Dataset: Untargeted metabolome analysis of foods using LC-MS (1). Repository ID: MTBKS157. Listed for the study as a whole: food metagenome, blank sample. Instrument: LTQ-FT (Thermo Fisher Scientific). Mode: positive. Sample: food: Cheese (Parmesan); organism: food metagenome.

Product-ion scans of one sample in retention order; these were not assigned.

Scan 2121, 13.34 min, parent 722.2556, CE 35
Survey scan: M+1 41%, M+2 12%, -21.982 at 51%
BEGIN PEAKS
351.2145(2%)
411.2197(11%)
501.2388(100%)
519.3451(2%)
621.4203(4%)
650.3494(6%)
704.4297(12%)
END PEAKS

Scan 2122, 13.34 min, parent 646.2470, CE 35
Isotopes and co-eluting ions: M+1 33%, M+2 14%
BEGIN PEAKS
245.0047(9%)
307.3724(12%)
332.0499(9%)
350.1631(9%)
385.3825(11%)
398.1441(9%)
402.2317(8%)
441.1100(9%)
442.1057(10%)
443.4153(11%)
453.1529(12%)
471.3332(13%)
473.4597(15%)
481.8071(17%)
486.3786(9%)
498.2783(32%)
499.6888(23%)
508.3866(26%)
514.3475(9%)
515.7982(13%)
516.4728(25%)
517.2334(12%)
521.1805(10%)
523.0831(15%)
541.3729(76%)
556.3768(12%)
559.2818(49%)
572.9586(8%)
584.3338(38%)
599.0052(10%)
601.1127(18%)
610.4000(20%)
627.7509(96%)
628.4828(100%)
629.3565(68%)
636.7824(55%)
END PEAKS

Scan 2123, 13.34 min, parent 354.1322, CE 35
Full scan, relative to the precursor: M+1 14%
BEGIN PEAKS
149.9510(21%)
175.1002(4%)
182.1648(2%)
188.0846(8%)
199.2469(3%)
204.1603(7%)
204.9840(100%)
207.0652(3%)
208.1237(6%)
218.9723(2%)
220.2149(5%)
225.0414(6%)
233.0974(2%)
237.1237(28%)
238.0546(17%)
239.1422(9%)
241.0771(5%)
251.2336(7%)
255.2101(3%)
262.2197(3%)
264.1706(3%)
269.2070(12%)
290.3570(2%)
308.1409(15%)
310.2526(12%)
311.1597(4%)
335.7262(30%)
336.3624(49%)
344.1513(10%)
346.1915(2%)
END PEAKS

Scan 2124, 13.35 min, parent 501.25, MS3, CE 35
BEGIN PEAKS
208.0958(4%)
226.1355(30%)
244.0819(12%)
298.2334(73%)
300.2330(3%)
316.1794(2%)
351.2584(42%)
411.2741(100%)
429.3307(64%)
441.4258(6%)
END PEAKS

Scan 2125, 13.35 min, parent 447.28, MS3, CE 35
BEGIN PEAKS
226.0135(14%)
244.1527(19%)
286.3038(4%)
327.2187(7%)
346.2491(82%)
429.2237(100%)
END PEAKS

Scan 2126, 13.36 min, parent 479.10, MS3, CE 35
BEGIN PEAKS
137.9721(12%)
167.9242(13%)
186.0858(23%)
204.0558(100%)
221.8848(32%)
276.1201(32%)
END PEAKS

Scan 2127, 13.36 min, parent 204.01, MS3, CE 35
BEGIN PEAKS
125.9565(25%)
138.1693(2%)
143.9335(4%)
167.8786(50%)
186.0667(100%)
END PEAKS

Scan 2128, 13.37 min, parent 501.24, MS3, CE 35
BEGIN PEAKS
226.1239(9%)
244.0898(11%)
298.2222(19%)
300.2539(2%)
351.1931(25%)
411.2260(100%)
429.2429(31%)
END PEAKS

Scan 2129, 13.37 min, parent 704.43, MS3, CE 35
BEGIN PEAKS
351.0408(3%)
411.1106(9%)
424.5456(4%)
474.6935(3%)
501.2242(100%)
560.9439(2%)
644.8171(2%)
650.2844(2%)
686.4903(7%)
END PEAKS

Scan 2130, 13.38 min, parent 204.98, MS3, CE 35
BEGIN PEAKS
158.8989(45%)
187.7863(100%)
END PEAKS

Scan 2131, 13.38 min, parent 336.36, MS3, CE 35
BEGIN PEAKS
181.0556(44%)
207.3965(54%)
209.0622(56%)
220.1453(37%)
221.1654(63%)
237.2573(34%)
239.2117(23%)
257.2643(14%)
271.6924(100%)
301.4229(30%)
317.7631(22%)
318.5262(20%)
319.3465(16%)
END PEAKS

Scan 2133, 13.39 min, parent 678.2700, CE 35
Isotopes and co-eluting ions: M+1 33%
BEGIN PEAKS
289.7494(10%)
329.0696(19%)
389.3862(9%)
430.1775(17%)
441.3874(7%)
442.3873(14%)
458.0142(44%)
460.1990(10%)
462.3160(11%)
466.4721(10%)
475.2510(42%)
497.1829(15%)
524.3902(14%)
530.4643(16%)
547.2018(14%)
549.3259(10%)
550.3293(12%)
562.5010(13%)
563.4445(27%)
564.4232(18%)
570.4852(11%)
571.4304(9%)
572.4046(13%)
588.4922(13%)
633.8924(9%)
634.4970(42%)
643.5357(9%)
648.5444(20%)
654.6223(12%)
656.5400(18%)
659.7105(31%)
660.4516(76%)
661.3795(71%)
669.0690(66%)
669.7397(100%)
670.5328(12%)
END PEAKS

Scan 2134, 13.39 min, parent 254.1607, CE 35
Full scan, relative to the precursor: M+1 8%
BEGIN PEAKS
194.1585(77%)
195.1724(100%)
212.1734(5%)
220.0954(5%)
237.1281(54%)
END PEAKS

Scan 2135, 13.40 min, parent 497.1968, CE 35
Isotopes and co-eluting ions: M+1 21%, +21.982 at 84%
BEGIN PEAKS
185.9814(3%)
204.0727(19%)
222.0622(6%)
276.1896(17%)
294.0106(4%)
479.0974(100%)
END PEAKS

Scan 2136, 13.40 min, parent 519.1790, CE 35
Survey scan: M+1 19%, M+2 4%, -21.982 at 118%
BEGIN PEAKS
208.1043(3%)
226.0337(9%)
244.0783(6%)
260.1523(3%)
298.1494(9%)
316.1091(42%)
351.2422(3%)
370.3279(2%)
411.2991(12%)
418.3930(3%)
429.3488(73%)
447.2557(100%)
459.2923(5%)
501.2745(82%)
END PEAKS

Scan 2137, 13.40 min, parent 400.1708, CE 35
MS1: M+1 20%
BEGIN PEAKS
129.0084(8%)
155.0175(8%)
156.0671(10%)
182.0487(4%)
218.2322(38%)
219.1889(15%)
235.0699(3%)
245.0270(14%)
246.0695(4%)
250.8488(5%)
269.2460(15%)
270.2026(8%)
272.2545(12%)
285.2254(100%)
292.3596(3%)
303.3234(10%)
306.3401(5%)
310.3358(11%)
326.0190(4%)
335.1362(5%)
335.7795(9%)
338.3438(15%)
346.3638(9%)
350.6576(23%)
354.4302(12%)
356.1095(13%)
363.3428(12%)
365.3639(6%)
368.9542(12%)
377.1696(8%)
381.7979(14%)
382.4305(75%)
383.3734(18%)
388.8012(22%)
391.7726(11%)
392.4272(6%)
END PEAKS

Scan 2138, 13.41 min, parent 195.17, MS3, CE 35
BEGIN PEAKS
97.9088(5%)
124.9997(15%)
167.1425(100%)
END PEAKS

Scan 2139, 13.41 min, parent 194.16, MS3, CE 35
BEGIN PEAKS
69.8187(3%)
96.9137(12%)
124.9996(3%)
166.0610(100%)
167.1193(6%)
176.1991(3%)
177.1122(4%)
END PEAKS

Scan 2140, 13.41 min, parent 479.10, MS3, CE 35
BEGIN PEAKS
138.1144(8%)
167.8786(9%)
186.0009(12%)
203.9919(100%)
222.0095(20%)
276.0187(30%)
END PEAKS

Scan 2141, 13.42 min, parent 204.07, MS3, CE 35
BEGIN PEAKS
125.9154(22%)
138.0825(15%)
167.9646(39%)
185.9903(100%)
END PEAKS

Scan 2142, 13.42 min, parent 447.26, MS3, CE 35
BEGIN PEAKS
226.0731(21%)
244.1919(18%)
286.1735(3%)
327.2501(8%)
346.2137(68%)
387.3544(7%)
429.3111(100%)
END PEAKS

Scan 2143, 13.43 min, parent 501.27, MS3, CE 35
BEGIN PEAKS
208.1609(2%)
226.0436(14%)
244.1865(10%)
298.1225(75%)
300.1335(3%)
316.2512(3%)
351.1660(33%)
411.2532(100%)
429.3232(45%)
441.1432(3%)
459.3047(3%)
END PEAKS

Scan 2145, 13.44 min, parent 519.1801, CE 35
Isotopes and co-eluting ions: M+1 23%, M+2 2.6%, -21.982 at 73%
BEGIN PEAKS
226.1169(7%)
244.1588(6%)
298.1176(14%)
316.1465(44%)
411.2828(10%)
418.2847(4%)
429.2578(75%)
447.2546(100%)
459.2848(6%)
501.3195(90%)
END PEAKS

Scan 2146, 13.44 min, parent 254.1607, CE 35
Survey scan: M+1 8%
BEGIN PEAKS
194.0892(64%)
195.0726(100%)
212.1613(4%)
220.2323(4%)
237.1366(50%)
END PEAKS

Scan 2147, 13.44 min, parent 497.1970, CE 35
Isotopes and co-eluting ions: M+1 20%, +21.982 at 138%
BEGIN PEAKS
204.0526(22%)
222.0584(6%)
276.0778(19%)
294.0760(6%)
479.0974(100%)
END PEAKS

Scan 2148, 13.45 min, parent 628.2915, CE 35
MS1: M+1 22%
BEGIN PEAKS
292.3635(11%)
302.3664(13%)
355.0429(9%)
367.3231(11%)
368.3046(9%)
370.1680(39%)
370.8974(13%)
408.3700(20%)
409.0267(8%)
410.4465(8%)
429.3990(12%)
436.3262(10%)
447.2490(34%)
466.2960(8%)
477.8003(24%)
479.3815(15%)
480.8802(14%)
495.1566(16%)
496.9136(100%)
497.9954(10%)
499.3647(15%)
507.3570(10%)
512.4050(25%)
537.8450(14%)
538.5018(8%)
572.4830(9%)
578.1253(14%)
584.1528(43%)
591.1253(10%)
593.9811(8%)
596.6160(9%)
601.5128(8%)
610.3408(62%)
611.2941(15%)
619.0095(25%)
619.8098(11%)
END PEAKS

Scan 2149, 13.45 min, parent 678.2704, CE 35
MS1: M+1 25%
BEGIN PEAKS
290.0152(8%)
321.9916(8%)
387.4207(8%)
439.2170(9%)
441.4702(12%)
458.2870(11%)
462.5347(10%)
475.0027(35%)
477.1742(8%)
478.9337(14%)
497.1582(33%)
507.4046(8%)
511.6616(13%)
529.1247(42%)
530.2203(9%)
546.9871(19%)
548.6143(12%)
550.3300(12%)
563.4796(40%)
590.2852(11%)
600.3763(9%)
614.8087(11%)
615.5613(14%)
616.3599(13%)
618.5483(9%)
624.3234(8%)
632.1462(14%)
634.4189(29%)
642.1126(21%)
645.4481(9%)
648.6665(8%)
659.5897(21%)
660.5259(33%)
661.3482(100%)
662.0073(12%)
669.3738(69%)
END PEAKS

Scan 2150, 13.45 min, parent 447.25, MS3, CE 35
BEGIN PEAKS
226.0497(20%)
244.0583(22%)
286.1354(4%)
327.1446(6%)
346.2549(51%)
387.2585(4%)
429.2864(100%)
END PEAKS

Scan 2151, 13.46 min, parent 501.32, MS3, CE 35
BEGIN PEAKS
208.0604(3%)
226.0162(17%)
244.0633(12%)
298.1949(72%)
300.4183(2%)
351.2451(23%)
352.1356(2%)
411.2860(100%)
429.2921(82%)
END PEAKS

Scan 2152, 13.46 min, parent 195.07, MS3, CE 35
BEGIN PEAKS
97.9797(10%)
125.0204(16%)
152.7493(3%)
167.0390(100%)
END PEAKS

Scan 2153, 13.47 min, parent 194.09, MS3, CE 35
BEGIN PEAKS
70.0548(3%)
96.9834(11%)
125.0960(3%)
166.0517(100%)
176.0808(2%)
176.9987(2%)
END PEAKS

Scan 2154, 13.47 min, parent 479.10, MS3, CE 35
BEGIN PEAKS
138.0300(11%)
167.8595(14%)
185.9983(14%)
204.0316(100%)
221.9685(24%)
276.1411(28%)
END PEAKS

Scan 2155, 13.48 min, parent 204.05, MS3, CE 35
BEGIN PEAKS
125.9154(31%)
138.0994(7%)
167.9490(78%)
185.9907(100%)
END PEAKS

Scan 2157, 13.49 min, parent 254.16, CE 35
BEGIN PEAKS
194.0901(67%)
195.0668(100%)
212.1013(4%)
220.0968(4%)
237.1065(51%)
END PEAKS

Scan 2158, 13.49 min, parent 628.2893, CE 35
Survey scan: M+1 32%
BEGIN PEAKS
350.0478(4%)
403.2031(4%)
409.2310(11%)
410.3862(7%)
411.4172(7%)
414.4343(8%)
427.3135(4%)
438.3045(4%)
439.1110(7%)
447.3101(22%)
448.2653(4%)
477.0834(11%)
479.1729(33%)
497.0512(100%)
497.9180(11%)
498.9068(15%)
499.5303(10%)
500.5444(11%)
503.2347(14%)
511.2687(4%)
512.4973(8%)
524.7099(9%)
525.7770(9%)
526.4401(12%)
547.6981(13%)
550.2963(15%)
564.4559(11%)
568.4340(4%)
573.6850(8%)
584.1200(20%)
592.1013(18%)
598.2145(6%)
609.8615(14%)
611.5150(16%)
612.2664(9%)
619.3015(25%)
END PEAKS

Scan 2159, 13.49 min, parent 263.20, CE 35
BEGIN PEAKS
132.0923(25%)
144.9520(2%)
157.9832(9%)
171.0582(3%)
172.9879(44%)
186.8158(3%)
191.0065(13%)
201.1076(4%)
203.9673(3%)
212.9188(3%)
217.2226(4%)
219.1888(5%)
220.2279(3%)
226.8641(3%)
230.9578(13%)
232.9114(9%)
245.0883(100%)
246.0946(11%)
END PEAKS

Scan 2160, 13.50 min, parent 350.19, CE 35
BEGIN PEAKS
126.8811(4%)
129.9868(11%)
148.0725(13%)
149.9946(8%)
174.8527(18%)
190.2024(4%)
196.1762(20%)
202.9773(70%)
220.0579(8%)
221.2660(10%)
222.0881(6%)
228.0540(5%)
232.1127(4%)
235.2613(9%)
239.0555(11%)
248.0793(11%)
252.1907(6%)
262.2360(7%)
263.2262(4%)
272.2831(6%)
274.0614(4%)
276.1642(4%)
277.3228(10%)
278.1878(5%)
287.1810(6%)
288.1542(22%)
290.1838(6%)
292.0425(4%)
304.1067(9%)
306.2994(39%)
314.2615(16%)
320.1752(22%)
322.1566(15%)
332.1334(100%)
333.0714(32%)
341.1329(17%)
END PEAKS

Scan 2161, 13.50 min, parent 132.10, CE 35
BEGIN PEAKS
85.9421(100%)
END PEAKS

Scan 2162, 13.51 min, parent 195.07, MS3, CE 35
BEGIN PEAKS
98.0209(7%)
125.0122(13%)
167.0215(100%)
END PEAKS

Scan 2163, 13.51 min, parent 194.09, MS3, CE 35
BEGIN PEAKS
69.8988(4%)
96.9771(9%)
124.9673(4%)
166.1255(100%)
176.0906(4%)
177.0701(6%)
END PEAKS
